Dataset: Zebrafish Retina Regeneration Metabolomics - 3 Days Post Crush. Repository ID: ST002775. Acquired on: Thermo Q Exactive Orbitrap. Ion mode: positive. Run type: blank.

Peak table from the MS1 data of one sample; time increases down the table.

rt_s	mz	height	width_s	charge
350	490.869	3.5e4	8	-
350	320.864	3.2e4	10	-
350	168.074	3.1e4	8	-
350	594.816	3.0e4	10	-
350	334.303	2.6e4	27	-
350	131.082	2.5e4	4	-
350	255.063	2.4e4	7	-
350	173.201	2.2e4	12	-
351	447.904	3.9e4	4	-
351	336.927	3.6e4	8	-
351	210.133	2.2e4	14	-
352	376.893	5.4e4	7	-
352	444.880	4.5e4	5	-
352	256.962	3.3e4	34	-
352	413.885	2.9e4	17	-
352	232.897	2.8e4	22	-
353	414.878	4.9e4	39	-
353	426.831	4.3e4	45	-
353	368.872	4.1e4	49	-
353	146.173	3.4e4	18	-
353	180.159	2.5e4	13	-
353	162.058	2.5e4	9	-
353	224.149	2.1e4	6	-
354	338.870	4.6e4	42	-
354	356.880	3.9e4	39	-
354	179.064	2.5e4	106	-
354	148.935	2.4e4	5	-
356	335.868	3.6e4	23	-
356	338.859	3.3e4	36	-
357	313.882	5.5e4	60	-
357	200.972	4.2e4	75	-
357	208.891	4.0e4	54	-
357	142.086	2.8e4	9	-
357	172.133	2.5e4	17	-
357	463.145	2.3e4	14	-
357	242.284	2.1e4	4	-
357	152.016	2.0e4	6	-
358	252.188	2.8e4	101	-
358	151.131	2.3e4	5	-
358	127.123	2.3e4	8	-
358	371.315	2.2e4	7	-
359	264.253	3.4e4	202	-
359	242.847	3.2e4	15	-
359	165.925	2.3e4	8	-
360	279.903	4.5e4	47	-
360	378.862	4.4e4	44	-
360	162.128	4.0e4	132	-
360	446.850	2.8e4	40	-
361	99.044	2.4e4	23	-
361	253.216	2.4e4	67	-
361	256.175	2.3e4	14	-
361	283.175	2.1e4	15	-
362	506.816	3.8e4	34	-
362	98.072	3.0e4	19	-
362	269.247	2.1e4	12	-
363	148.097	4.4e4	43	-
363	484.834	2.8e4	29	-
363	172.097	2.6e4	81	-
363	280.900	2.5e4	36	-
363	122.060	2.3e4	13	-
363	251.200	2.3e4	8	-
364	413.266	4.2e4	83	-
364	85.065	2.3e4	8	-
365	406.329	3.2e4	66	-
366	431.851	3.6e4	53	-
366	285.298	2.3e4	9	-
366	180.904	2.3e4	10	-
366	108.045	2.1e4	22	-
367	102.055	2.3e4	14	-
368	247.165	4.6e4	29	-
368	370.876	1.9e4	6	-
369	134.019	5.5e4	9	-
370	146.118	4.6e4	7	-
370	212.143	4.5e4	210	-
370	134.081	3.9e4	18	-
371	90.055	4.7e4	16	-
371	254.183	3.1e4	221	-
371	118.095	3.0e4	66	-
371	169.159	2.3e4	6	-
371	136.062	2.3e4	8	-
371	306.272	2.1e4	16	-
372	236.149	5.0e4	5	-
372	182.962	3.3e4	58	-
372	162.058	2.5e4	8	-
372	110.060	2.4e4	12	-
372	210.134	2.3e4	14	-
372	306.894	2.2e4	10	-
373	253.216	2.5e4	12	-
374	185.117	5.3e4	54	-
375	205.159	3.1e4	88	-
375	227.125	2.9e4	45	-
375	269.247	2.1e4	12	-
376	280.907	3.0e4	57	-
376	370.876	2.2e4	8	-
379	251.164	2.3e4	19	-
379	185.077	2.2e4	5	-
379	85.065	2.1e4	9	-
380	213.149	2.8e4	96	-
381	332.331	4.6e4	216	-
381	354.077	3.4e4	68	-
382	236.173	2.9e4	71	-
382	134.081	2.6e4	17	-
382	109.065	2.4e4	47	-
382	96.922	2.2e4	22	-
383	137.096	2.9e4	51	-
383	228.196	2.6e4	60	-
383	165.925	2.3e4	18	-
384	164.029	4.6e4	17	-
384	141.127	2.8e4	35	-
384	227.955	2.5e4	39	-
384	159.102	2.4e4	27	-
384	463.145	2.4e4	14	-
384	186.149	2.3e4	8	-
384	376.893	2.2e4	4	-
385	129.988	3.7e4	57	-
385	115.088	2.5e4	18	-
385	252.189	2.4e4	15	-
386	210.906	3.2e4	17	-
386	81.045	2.3e4	17	-
386	371.315	2.2e4	20	-
387	123.044	2.5e4	22	-
387	204.123	2.4e4	12	-
387	196.126	2.3e4	12	-
387	199.101	2.0e4	7	-
388	165.127	2.8e4	53	-
388	245.949	2.4e4	4	-
388	99.044	2.3e4	10	-
389	174.112	2.4e4	14	-
390	217.113	3.2e4	26	-
390	182.081	2.8e4	4	-
390	158.118	2.3e4	15	-
391	113.110	3.9e4	5	-
391	334.303	2.4e4	38	-
391	293.196	2.4e4	14	-
391	269.247	2.3e4	10	-
391	136.062	2.2e4	4	-
391	537.165	1.9e4	7	-
392	212.103	5.2e4	4	-
392	108.074	2.6e4	44	-
392	242.284	2.5e4	43	-
393	142.918	3.3e4	59	-
393	302.889	3.1e4	58	-
393	236.904	3.0e4	34	-
393	172.133	3.0e4	48	-
393	191.128	2.2e4	31	-
393	109.076	2.2e4	17	-
394	246.933	2.9e4	30	-
394	506.816	2.5e4	9	-
394	152.016	2.2e4	12	-
394	142.086	2.2e4	17	-
396	108.045	2.4e4	13	-
397	160.097	2.4e4	9	-
397	85.065	2.1e4	13	-
398	115.088	2.9e4	23	-
398	97.040	2.9e4	132	-
398	179.064	2.1e4	21	-
400	109.060	5.0e4	8	-
400	185.117	4.7e4	7	-
400	106.050	3.4e4	7	-
400	144.102	2.8e4	22	-
401	186.149	2.6e4	24	-
401	115.131	2.3e4	23	-
402	88.040	2.5e4	6	-
402	252.189	2.4e4	6	-
403	156.948	3.5e4	62	-
403	170.958	3.3e4	61	-
403	131.070	2.8e4	139	-
403	122.060	2.5e4	46	-
403	175.954	2.5e4	7	-
403	151.131	2.3e4	15	-
404	200.975	3.7e4	62	-
404	207.972	3.5e4	35	-
404	210.906	2.6e4	20	-
404	291.253	2.3e4	13	-
404	161.165	2.3e4	5	-
404	158.118	2.1e4	6	-
405	384.967	2.4e4	16	-
405	610.184	2.2e4	7	-
405	164.921	2.1e4	7	-
406	178.993	5.2e4	58	-
406	269.175	2.8e4	114	-
407	306.894	3.0e4	25	-
408	228.037	3.7e4	44	-
408	80.050	2.5e4	9	-
409	156.063	4.6e4	75	-
409	177.127	2.7e4	19	-
410	311.983	4.8e4	8	-
410	333.965	4.3e4	7	-
410	281.994	3.1e4	7	-
410	162.058	2.5e4	34	-
410	99.056	2.1e4	16	-
411	84.045	3.9e4	338	-
411	217.159	2.4e4	8	-
412	309.203	3.5e4	83	-
412	227.925	3.0e4	15	-
412	180.159	2.3e4	16	-
414	283.876	4.9e4	32	-
414	369.866	4.6e4	9	-
414	300.905	3.7e4	18	-
414	244.870	3.3e4	12	-
